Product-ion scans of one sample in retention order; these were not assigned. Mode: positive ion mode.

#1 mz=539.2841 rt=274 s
109.099	77
121.102	60
145.103	124
148.005	999
149.004	69
149.059	52
149.098	79
150.003	86
177.058	45
183.115	51
191.143	57
205.125	61
227.133	53
239.184	55
251.176	53
281.152	48
337.250	113
338.257	106
359.232	95
362.195	55
377.144	48
377.245	108
378.250	54
395.256	374
396.247	73
413.267	298
414.268	107
462.258	69
484.244	503
486.248	78
502.216	50
502.260	195
503.261	63
520.263	45
521.273	88
522.303	51

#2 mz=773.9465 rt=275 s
116.074	49
167.073	49
177.054	155
193.059	62
208.068	83
217.130	49
223.130	61
261.148	79
323.131	62
337.257	106
339.126	50
357.125	63
374.237	98
381.124	50
462.269	999
463.275	203
464.234	68
464.268	170
476.162	62
479.148	50
480.279	575
481.285	158
483.340	51
494.184	51
497.318	60
498.205	53
498.287	899
499.290	390
500.292	104
516.289	278
518.324	52
538.266	50
538.296	56
539.283	87
555.254	51
771.399	62

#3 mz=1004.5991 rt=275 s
116.069	84
207.069	78
208.064	110
229.155	326
261.160	234
337.236	42
374.242	631
375.255	144
462.269	151
463.273	43
480.280	129
489.305	999
490.313	288
491.308	53
498.292	69
516.296	48

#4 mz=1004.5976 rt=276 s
158.064	56
165.062	56
174.052	56
175.081	61
177.059	53
190.052	156
192.078	54
198.087	58
207.064	195
208.062	87
209.080	72
213.087	52
229.152	211
261.156	268
262.116	53
277.069	54
300.091	116
301.095	53
336.065	56
338.250	82
347.062	55
352.100	142
374.164	74
374.248	580
375.241	180
420.232	57
462.267	286
463.267	89
464.268	111
480.277	206
489.305	999
490.302	169
498.286	196
505.206	64
516.276	71
664.198	54

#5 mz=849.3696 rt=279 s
145.036	79
147.044	297
169.098	130
177.055	999
178.059	111
207.062	127
235.109	99
245.180	85
265.163	64
274.119	87
282.178	289
316.221	104
323.091	299
324.100	67
326.228	143
332.164	79
341.114	83
411.196	323
412.203	86
413.278	870
414.281	90
439.185	975
440.193	267
460.210	65
481.278	62
557.218	142
585.223	388
586.223	125
587.244	139
607.303	87
615.237	320
616.247	65
692.389	53
702.359	65
720.375	130
849.371	64

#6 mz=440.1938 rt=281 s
145.029	270
177.054	999
178.058	107
265.152	57
319.185	44

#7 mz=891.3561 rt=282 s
145.028	155
149.055	86
167.068	121
177.055	999
181.046	162
233.081	75
235.089	131
248.132	100
291.134	545
292.134	82
295.233	91
317.086	78
325.102	95
337.106	74
367.121	74
381.140	76
382.132	114
383.158	89
387.135	159
401.154	153
404.119	84
415.142	163
417.156	77
433.147	173
439.196	134
511.272	82
530.148	93
565.206	126
579.176	78
580.204	97
609.197	95
629.222	110
697.292	110
698.300	95
855.343	75
873.351	77

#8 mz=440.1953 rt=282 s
145.030	168
149.060	45
165.089	41
177.053	999
178.058	145
248.131	50
265.153	123
283.169	43
319.189	123
422.149	42

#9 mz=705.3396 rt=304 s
106.066	78
121.103	53
126.020	141
160.046	67
162.059	205
163.061	56
177.057	67
187.090	47
189.091	70
199.149	145
208.060	298
209.131	60
215.137	109
227.141	270
229.153	108
237.154	51
243.173	50
250.097	62
251.170	63
293.113	54
304.144	70
319.238	49
333.090	47
334.155	46
337.253	529
338.259	121
339.166	51
389.218	54
462.219	75
462.266	999
463.264	187
464.276	161
530.250	109
531.276	59
669.314	50
702.408	50

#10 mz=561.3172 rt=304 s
107.079	60
121.107	68
126.020	133
144.103	103
149.134	56
162.071	66
173.092	64
176.086	57
177.053	130
178.057	51
183.140	50
187.143	683
188.146	84
211.138	49
215.135	194
259.208	78
277.214	145
288.206	50
295.174	54
295.224	55
299.089	55
301.111	53
344.188	74
361.238	63
379.242	139
380.242	71
384.230	76
401.068	50
402.232	254
437.330	141
438.323	999
439.324	177
504.262	77
505.311	61
558.310	64
559.301	101

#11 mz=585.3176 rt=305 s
144.103	170
148.003	999
167.075	42
316.223	330
317.215	47
400.241	58
401.231	240
402.232	83
424.213	209
425.207	50
456.238	108
526.241	178
527.246	92
585.312	539

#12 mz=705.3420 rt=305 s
85.067	65
148.000	124
159.109	67
160.023	67
162.054	349
163.055	70
177.055	80
179.063	74
185.133	66
187.141	98
190.049	324
197.136	78
203.066	75
208.059	565
209.116	102
213.163	80
215.137	137
227.138	245
227.172	119
228.052	153
228.148	66
228.179	74
263.138	160
269.125	73
293.217	68
319.243	175
337.253	429
338.247	133
380.184	78
380.270	69
389.166	86
462.267	999
463.271	261
464.245	82
530.249	328
531.258	184

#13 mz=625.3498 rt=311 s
130.052	75
415.974	69
475.995	50
477.995	82
540.005	201
541.010	65
558.021	71
622.031	999
623.036	336
625.355	167

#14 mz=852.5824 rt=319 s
229.150	54
344.256	92
359.231	40
361.210	44
361.285	574
362.292	66
365.314	113
379.293	999
380.298	249
381.304	58

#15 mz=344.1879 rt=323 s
93.051	59
95.049	45
105.071	162
106.062	43
110.054	54
110.068	52
111.044	53
113.002	82
118.063	53
120.089	49
126.036	43
135.025	82
138.062	56
139.019	152
140.077	47
145.048	54
152.039	51
154.163	51
157.029	49
163.119	54
171.121	55
180.061	44
194.191	47
199.104	45
204.178	63
205.183	65
222.184	256
223.191	45
227.174	55
239.146	999
240.147	244
240.196	113
241.142	49
263.144	57
271.134	45
280.173	79

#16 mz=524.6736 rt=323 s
106.066	228
114.037	128
160.044	999
161.044	124
162.036	140
162.086	61
165.090	67
167.072	50
174.074	47
177.049	60
191.083	121
193.083	47
201.063	93
202.065	43
208.099	83
213.088	47
213.161	58
214.072	58
217.058	49
223.173	46
241.058	52
248.106	49
259.074	65
267.144	50
295.143	70
296.141	83
324.128	63
333.089	357
350.107	52
381.153	45
399.274	90
424.336	61
442.347	67
488.315	54
506.325	131
507.331	56

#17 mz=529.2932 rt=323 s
85.030	97
95.084	50
107.066	49
107.085	84
111.085	52
121.099	52
122.030	90
136.120	59
141.087	54
144.103	115
146.057	69
149.137	76
157.052	78
161.130	67
163.146	107
164.034	65
177.171	52
179.034	999
180.040	107
183.113	58
184.079	55
187.153	99
196.061	53
201.164	55
205.161	74
223.169	70
236.129	50
299.091	172
307.185	75
395.298	58
397.306	73
400.242	61
413.304	118
414.319	67
527.294	59
529.289	215

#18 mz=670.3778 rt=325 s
123.047	52
144.099	48
333.204	46
333.239	283
334.243	112
435.268	190
494.346	999
495.346	332
496.351	42
670.383	318

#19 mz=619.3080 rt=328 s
105.069	85
147.044	80
191.967	75
204.979	88
247.931	105
267.941	76
269.933	80
275.197	87
287.951	120
288.930	110
289.942	128
290.928	98
312.007	105
331.952	172
351.959	115
391.981	109
393.972	308
395.965	82
413.972	93
415.962	118
415.993	79
425.332	80
443.238	802
444.250	272
444.359	77
455.988	331
475.998	152
476.245	179
477.992	340
478.976	89
522.254	103
539.927	88
540.006	999
558.013	431
601.308	155
619.305	548

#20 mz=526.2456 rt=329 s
85.029	72
106.067	201
114.036	192
118.066	70
119.088	43
126.023	87
133.103	61
135.118	51
146.068	53
151.077	96
151.112	45
154.066	52
160.043	390
165.086	90
169.083	66
170.090	47
173.071	96
174.047	53
181.089	61
183.061	49
187.148	80
191.077	77
196.062	61
197.080	999
198.085	122
201.064	90
208.112	43
213.096	45
213.164	48
235.097	85
237.113	63
259.070	102
260.065	45
293.136	49
333.091	185
335.090	80

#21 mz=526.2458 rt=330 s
95.086	59
105.071	54
106.066	118
121.101	42
126.022	57
135.123	44
148.079	49
151.076	130
154.065	49
159.115	49
160.041	361
169.087	83
173.067	51
173.128	54
174.060	52
175.151	66
190.094	56
191.088	59
192.104	44
195.103	45
197.080	999
198.082	65
201.067	92
205.162	44
211.096	53
217.065	48
231.099	85
232.099	48
234.158	65
235.103	51
236.098	48
237.122	71
259.069	96
261.108	48
287.139	52
333.084	132

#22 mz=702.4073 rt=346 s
116.069	42
229.154	48
287.174	135
288.177	43
315.169	41
333.179	999
334.182	200
446.260	56
474.257	102
587.343	69

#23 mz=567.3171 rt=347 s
86.099	58
116.073	64
151.077	117
170.092	50
198.090	622
199.091	76
226.086	999
227.089	125
229.154	82
311.173	50
339.168	92

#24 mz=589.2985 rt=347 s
93.068	50
109.104	56
120.084	87
121.064	83
134.104	62
160.045	43
165.093	71
176.073	54
177.161	47
186.131	44
187.073	61
191.141	51
201.167	46
226.165	42
266.084	43
269.189	53
281.147	45
283.208	50
333.152	168
333.185	93
360.167	111
361.132	43
361.164	46
379.163	305
380.158	78
399.323	80
413.209	47
415.333	46
446.241	254
447.223	51
474.174	44
474.237	47
492.248	227
493.242	71
561.308	50
589.301	999

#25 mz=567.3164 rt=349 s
109.102	42
116.070	64
152.083	43
177.054	48
198.091	472
199.090	60
226.086	999
227.090	130
229.157	49
311.173	53
339.165	76

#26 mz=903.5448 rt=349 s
105.071	69
152.072	61
177.165	67
184.150	76
203.136	97
209.079	65
213.156	58
217.141	143
270.140	61
280.238	65
355.258	78
369.180	62
418.328	59
422.173	66
431.205	69
453.263	70
523.357	59
529.235	89
585.239	61
589.297	999
590.300	362
591.295	61
592.203	54
792.522	54
897.681	70

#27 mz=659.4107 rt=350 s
97.105	62
149.018	60
149.127	62
151.076	56
157.106	58
161.096	58
175.041	68
180.098	82
181.104	57
183.023	69
189.158	53
203.186	53
207.073	55
209.053	56
213.132	61
221.051	55
241.137	58
244.128	64
257.164	88
294.210	59
295.198	68
342.288	60
365.317	70
367.299	71
372.151	55
380.272	64
382.198	73
383.215	54
463.351	72
481.287	67
481.336	63
489.234	60
495.313	70
657.401	95
659.408	999

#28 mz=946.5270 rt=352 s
116.071	176
229.152	641
263.137	770
264.143	151
271.140	127
287.173	171
288.179	107
315.168	575
316.172	231
384.229	150
412.221	390
413.218	152
428.259	350
438.239	221
456.249	317
462.237	999
463.239	332
497.307	148
525.304	423
541.336	277
542.344	271
569.329	544
570.337	111
577.302	738
578.319	330
579.299	118
603.314	185
640.365	162
684.403	133
688.399	142
716.398	638
717.408	348
718.396	185
831.474	419
832.457	150
946.533	130

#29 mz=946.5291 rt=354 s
120.082	91
136.078	113
227.167	99
229.154	202
263.139	999
264.144	129
287.175	95
315.169	539
384.239	105
410.230	89
412.220	338
413.232	126
428.251	260
456.244	198
457.250	151
462.236	629
463.239	105
497.315	112
525.307	344
541.336	227
542.340	99
552.327	167
569.326	342
570.333	261
577.299	553
578.307	244
603.317	400
640.363	189
684.391	101
716.401	369
717.402	144
718.387	194
719.383	151
831.464	312
832.460	120
833.529	90

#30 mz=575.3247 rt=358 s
84.085	68
91.053	42
115.055	46
116.068	58
124.114	141
145.099	45
153.091	64
158.092	185
159.119	50
172.116	60
177.162	43
181.097	61
187.145	43
206.078	40
206.098	69
271.178	999
272.151	43
272.184	159
299.124	73
299.176	314
300.177	112
319.182	148
320.185	48
323.179	59
347.174	74
399.249	194
400.257	67
401.261	61

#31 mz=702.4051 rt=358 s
116.072	51
117.062	65
131.048	229
132.050	71
139.007	60
145.028	146
148.006	54
162.056	45
163.109	50
163.154	49
174.128	62
177.055	381
177.084	50
178.056	68
179.053	45
187.083	50
201.092	61
203.112	46
227.168	45
229.153	127
287.172	91
287.212	76
294.139	45
295.172	53
297.156	54
305.187	69
333.181	999
334.183	310
345.086	54
360.214	56
361.172	77
414.155	50
446.277	45
474.263	61
588.342	46

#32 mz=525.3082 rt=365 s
107.087	44
116.067	59
175.143	60
184.074	999
185.078	99
269.161	305
270.166	99
297.156	100
509.341	43

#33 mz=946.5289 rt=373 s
116.069	201
229.155	354
263.138	999
264.138	154
287.177	111
315.168	335
376.228	98
410.249	89
412.223	356
413.228	177
428.259	207
438.231	111
456.242	157
462.238	516
463.236	203
497.306	115
525.297	339
526.305	124
541.336	418
542.332	116
569.336	555
570.334	249
575.320	114
577.304	767
578.306	195
603.320	246
604.325	99
640.370	165
684.397	177
716.406	759
717.398	330
718.378	203
719.399	95
831.464	639
832.466	293
946.524	225

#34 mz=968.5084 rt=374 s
99.081	65
117.087	55
177.051	65
190.080	59
207.070	74
210.124	53
229.124	66
235.179	59
251.124	59
311.144	53
368.278	90
385.275	58
421.200	75
422.269	58
459.204	59
555.319	54
573.326	54
595.298	62
654.354	58
853.438	87
968.517	999

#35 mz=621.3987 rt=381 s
95.083	79
147.044	50
165.090	624
173.112	52
177.046	48
177.126	128
189.128	45
205.123	71
271.203	47
290.937	50
311.948	50
329.947	57
331.951	135
334.938	44
351.006	60
351.959	77
352.953	44
353.958	70
393.966	153
409.336	84
411.979	58
413.981	151
414.973	69
415.972	115
427.357	160
445.363	165
455.989	105
475.991	195
477.988	380
478.992	61
540.004	999
540.971	45
557.968	63
558.013	219
559.012	66
618.436	47

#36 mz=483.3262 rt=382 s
104.108	195
125.000	89
184.072	999
185.079	81
308.293	196
309.295	82

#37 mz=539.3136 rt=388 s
104.106	345
146.980	79
165.129	48
190.100	48
223.146	48
228.061	40
333.215	41
337.264	69
347.305	45
396.336	41
439.221	47
483.247	999
484.257	80

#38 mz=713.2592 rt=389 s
145.029	120
177.054	999
178.057	111

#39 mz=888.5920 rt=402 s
104.054	43
104.107	196
159.092	49
295.119	49
459.244	255
460.246	54
518.255	73
518.319	999
519.327	208
600.271	50
619.218	47

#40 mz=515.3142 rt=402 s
104.107	390
146.981	75
313.270	45
459.246	999
460.246	84

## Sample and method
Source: Mus musculus
Mass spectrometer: maXis
Preparation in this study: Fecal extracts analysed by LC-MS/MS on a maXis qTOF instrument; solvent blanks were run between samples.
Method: maXis qTOF, LC-MS/MS
Time: week 1
Material: feces
Treatment: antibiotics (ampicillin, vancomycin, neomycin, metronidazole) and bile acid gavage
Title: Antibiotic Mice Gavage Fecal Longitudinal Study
